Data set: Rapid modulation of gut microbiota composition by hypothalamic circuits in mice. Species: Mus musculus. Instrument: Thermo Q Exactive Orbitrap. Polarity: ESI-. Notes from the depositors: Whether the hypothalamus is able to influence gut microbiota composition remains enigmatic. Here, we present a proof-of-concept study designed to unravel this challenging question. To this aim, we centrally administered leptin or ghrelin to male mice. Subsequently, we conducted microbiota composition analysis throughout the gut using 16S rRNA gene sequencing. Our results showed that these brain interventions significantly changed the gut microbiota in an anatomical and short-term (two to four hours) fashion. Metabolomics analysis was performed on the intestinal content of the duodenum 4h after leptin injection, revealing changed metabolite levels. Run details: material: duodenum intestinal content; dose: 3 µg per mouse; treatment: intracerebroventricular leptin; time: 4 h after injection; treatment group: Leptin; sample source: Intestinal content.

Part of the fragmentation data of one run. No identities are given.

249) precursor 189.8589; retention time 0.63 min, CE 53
x = [56.929,61.988,143.867,156.150,161.877]
i = [7,100,57,10,31]

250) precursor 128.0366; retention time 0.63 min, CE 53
x = [73.031,91.990,96.853,128.037]
i = [27,45,29,100]

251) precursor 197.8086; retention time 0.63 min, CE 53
x = [50.956,61.988,68.996,78.990,84.016,91.992,160.843,162.841,197.808]
i = [23,80,30,25,27,66,61,100,37]

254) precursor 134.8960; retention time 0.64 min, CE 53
x = [91.992,92.026,99.927,116.935,134.896]
i = [19,18,65,14,100]

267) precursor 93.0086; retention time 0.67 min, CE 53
x = [61.895,64.007,65.015,67.970,77.086,93.011]
i = [20,27,81,19,20,100]

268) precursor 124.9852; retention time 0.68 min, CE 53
x = [61.988,66.030,71.984,91.991,96.961]
i = [100,4,5,6,20]

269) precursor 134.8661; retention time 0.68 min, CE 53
x = [65.015,91.993,92.027,99.927,134.867]
i = [7,8,11,37,100]

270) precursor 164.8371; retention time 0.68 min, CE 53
x = [60.590,65.999,67.205,80.625,136.242,153.598,158.297,158.454,158.541,164.838]
i = [27,30,31,28,36,30,29,32,32,100]

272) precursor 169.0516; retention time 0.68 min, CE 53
x = [56.913,85.031,91.994,99.967]
i = [53,88,100,73]

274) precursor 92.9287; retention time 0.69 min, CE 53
x = [52.904,65.015,66.010,92.929]
i = [33,100,40,78]

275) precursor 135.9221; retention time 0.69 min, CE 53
x = [57.027,61.988,119.924,134.079]
i = [12,100,13,14]

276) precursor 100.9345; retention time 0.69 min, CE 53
x = [54.760,58.507,60.346,64.648,91.990]
i = [66,68,62,81,100]

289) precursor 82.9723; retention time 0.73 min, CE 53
x = [51.729,59.387]
i = [100,96]

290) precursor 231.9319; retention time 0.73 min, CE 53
x = [56.079,91.989,91.994,99.927,130.912]
i = [33,100,52,63,42]

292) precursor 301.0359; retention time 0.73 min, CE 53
x = [62.971,71.014,76.970,78.966,80.982,82.978,91.990,94.982,96.977,106.999,108.994,130.982,134.993,136.990,150.988,209.009,229.015,301.036]
i = [33,12,35,83,16,14,51,22,100,15,47,39,74,25,45,70,54,57]

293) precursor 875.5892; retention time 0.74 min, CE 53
x = [79.958,80.966,875.593]
i = [100,21,13]

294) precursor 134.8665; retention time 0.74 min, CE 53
x = [91.991,92.026,99.927,134.867]
i = [85,25,52,100]

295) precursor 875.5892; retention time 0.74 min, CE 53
x = [79.958,80.966]
i = [100,21]

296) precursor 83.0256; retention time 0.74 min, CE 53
x = [57.582,58.531,59.389,71.708,83.026]
i = [10,9,10,12,100]

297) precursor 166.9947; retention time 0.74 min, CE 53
x = [68.996,73.021,79.913,96.932,151.913]
i = [100,17,20,17,19]

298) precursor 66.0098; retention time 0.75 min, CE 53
x = [53.402,66.010]
i = [1,100]

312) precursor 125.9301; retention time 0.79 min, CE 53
x = [54.736,71.227,72.356,74.621,95.788,112.727]
i = [82,91,87,81,100,92]

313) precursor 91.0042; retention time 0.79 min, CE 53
x = [58.865,60.279,62.966,71.894,78.675]
i = [90,92,94,86,100]

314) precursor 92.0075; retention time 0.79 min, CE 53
x = [66.538,86.334]
i = [88,100]

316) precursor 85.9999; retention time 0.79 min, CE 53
x = [52.301,57.100,63.725,66.593,86.000]
i = [3,4,4,4,100]

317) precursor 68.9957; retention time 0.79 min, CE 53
x = [51.628,51.809,54.525,56.859,59.387,66.858]
i = [75,77,100,96,89,94]

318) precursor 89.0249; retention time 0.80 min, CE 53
x = [62.071,68.070,71.060,82.935,89.025]
i = [9,9,9,9,100]

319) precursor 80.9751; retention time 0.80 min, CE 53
x = [59.320,63.414,63.855]
i = [94,100,97]

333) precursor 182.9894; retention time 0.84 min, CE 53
x = [68.996,112.987]
i = [100,27]

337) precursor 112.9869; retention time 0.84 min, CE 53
x = [68.996]
i = [100]

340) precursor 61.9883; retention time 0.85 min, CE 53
x = [61.988]
i = [100]

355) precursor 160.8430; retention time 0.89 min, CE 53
x = [52.307,59.779,62.808,63.290,64.542,91.991,100.039,134.838,154.305]
i = [72,71,75,69,75,100,75,92,97]

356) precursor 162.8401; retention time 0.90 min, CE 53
x = [56.847,58.342,63.117,71.525,107.090,145.106]
i = [66,72,65,92,89,100]

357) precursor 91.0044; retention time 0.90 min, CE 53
x = [64.367,66.356]
i = [82,100]

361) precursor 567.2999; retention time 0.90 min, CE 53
x = [79.958,96.961,567.303]
i = [22,100,12]

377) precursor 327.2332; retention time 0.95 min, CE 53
x = [51.645,63.223,68.787,71.545,75.487,90.298,96.571,130.109,205.981]
i = [73,87,75,81,98,100,89,93,93]

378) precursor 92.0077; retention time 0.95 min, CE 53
x = [79.576]
i = [100]

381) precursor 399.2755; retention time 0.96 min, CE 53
x = [79.958,90.899,91.989,91.994,97.897,359.396]
i = [100,23,48,45,20,26]

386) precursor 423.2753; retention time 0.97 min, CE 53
x = [64.082,65.042,66.919,79.958,91.989,96.961,226.758,289.923]
i = [13,15,12,100,39,72,16,16]

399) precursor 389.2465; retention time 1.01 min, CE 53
x = [69.909,79.958,80.966,91.991,124.009,145.189,273.034]
i = [6,100,16,20,23,6,8]

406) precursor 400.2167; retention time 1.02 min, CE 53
x = [79.958,80.966,124.009,400.217]
i = [100,5,61,17]

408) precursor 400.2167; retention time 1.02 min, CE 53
x = [79.958,81.954,124.009]
i = [100,4,55]

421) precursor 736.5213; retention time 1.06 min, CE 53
x = [79.958,80.965,106.982,736.522]
i = [100,11,9,47]

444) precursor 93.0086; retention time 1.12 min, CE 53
x = [61.764,74.794,75.503,91.429]
i = [70,83,86,100]

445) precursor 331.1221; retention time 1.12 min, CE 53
x = [79.958,91.989,91.993,95.953,96.961,118.045,131.907,151.078,221.039,251.167,331.124]
i = [45,5,10,17,100,5,4,6,5,9,17]

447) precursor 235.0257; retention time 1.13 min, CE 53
x = [58.987,69.851,76.462,85.062,120.644,146.535,217.326]
i = [68,86,87,76,90,100,87]

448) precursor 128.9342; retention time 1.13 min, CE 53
x = [57.655,83.552,84.939,84.944,91.764,91.989]
i = [11,10,18,100,10,26]

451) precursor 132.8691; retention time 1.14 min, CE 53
x = [66.415,75.143,86.005,90.494,91.990,132.869]
i = [11,12,12,12,19,100]

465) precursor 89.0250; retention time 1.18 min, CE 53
x = [63.101,67.221,86.068,89.025]
i = [7,7,7,100]

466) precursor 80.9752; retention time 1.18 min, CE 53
x = [50.516,52.425,55.712,56.230]
i = [94,86,93,100]

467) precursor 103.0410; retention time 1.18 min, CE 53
x = [59.014,61.988,73.030,77.100,103.041]
i = [100,9,16,6,21]

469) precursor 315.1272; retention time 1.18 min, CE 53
x = [56.899,79.958,95.953,96.961,148.055,220.147,277.126,315.128]
i = [4,80,100,53,17,5,6,12]

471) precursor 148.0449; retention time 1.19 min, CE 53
x = [53.438,57.976,64.349,70.365,71.512,74.463,87.507,91.990,104.513,120.761]
i = [17,100,18,20,20,26,22,26,22,23]

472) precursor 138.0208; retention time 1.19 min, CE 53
x = [91.988,91.994,103.118,108.023,138.021]
i = [76,100,33,50,77]

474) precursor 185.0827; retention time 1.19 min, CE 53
x = [56.529,68.648,92.696,101.608,135.120,182.875]
i = [72,91,93,95,100,85]

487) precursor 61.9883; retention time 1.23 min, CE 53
x = [61.988]
i = [100]

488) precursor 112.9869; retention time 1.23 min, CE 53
x = [68.996]
i = [100]

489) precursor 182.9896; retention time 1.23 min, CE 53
x = [68.996,112.987]
i = [100,31]

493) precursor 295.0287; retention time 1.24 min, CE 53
x = [61.988,91.990,141.915,150.990,152.970,167.165,171.164]
i = [21,14,11,72,100,11,11]

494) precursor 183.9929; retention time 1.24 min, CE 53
x = [68.996,69.999,112.987,113.990]
i = [100,48,9,21]

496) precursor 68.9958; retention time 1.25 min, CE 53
x = [51.164,51.393,51.893,55.898,65.114]
i = [68,100,68,78,82]

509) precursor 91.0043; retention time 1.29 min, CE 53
x = [51.265,53.847,57.153,58.864,61.783,81.776]
i = [77,79,100,89,89,89]

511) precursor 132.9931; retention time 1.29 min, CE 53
x = [68.996,91.991,112.987]
i = [100,9,16]

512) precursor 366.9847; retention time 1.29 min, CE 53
x = [68.996,91.989,91.994,112.987,182.990]
i = [100,5,4,25,4]

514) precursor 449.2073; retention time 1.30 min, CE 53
x = [61.988]
i = [100]

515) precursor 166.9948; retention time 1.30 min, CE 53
x = [68.996,91.992,139.042,145.059,158.995]
i = [100,42,11,11,10]

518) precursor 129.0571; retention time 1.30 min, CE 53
x = [52.891,77.767,81.433,84.944,87.818,91.992]
i = [20,24,22,100,22,26]

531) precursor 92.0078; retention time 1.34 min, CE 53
x = [62.030,64.175,71.520]
i = [85,100,87]

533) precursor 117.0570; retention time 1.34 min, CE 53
x = [71.050,117.057]
i = [88,100]

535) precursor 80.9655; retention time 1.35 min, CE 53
x = [80.966]
i = [100]

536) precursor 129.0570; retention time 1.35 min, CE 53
x = [69.035,85.066]
i = [29,100]

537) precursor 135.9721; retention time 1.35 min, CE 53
x = [59.279,71.561,79.958,80.966,84.185,135.972]
i = [3,3,6,54,4,100]

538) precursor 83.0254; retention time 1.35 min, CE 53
x = [52.898,68.002,70.070,83.026]
i = [2,3,2,100]

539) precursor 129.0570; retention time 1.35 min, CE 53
x = [52.284,53.992,67.520,69.013,79.774,94.666]
i = [77,72,80,100,85,89]
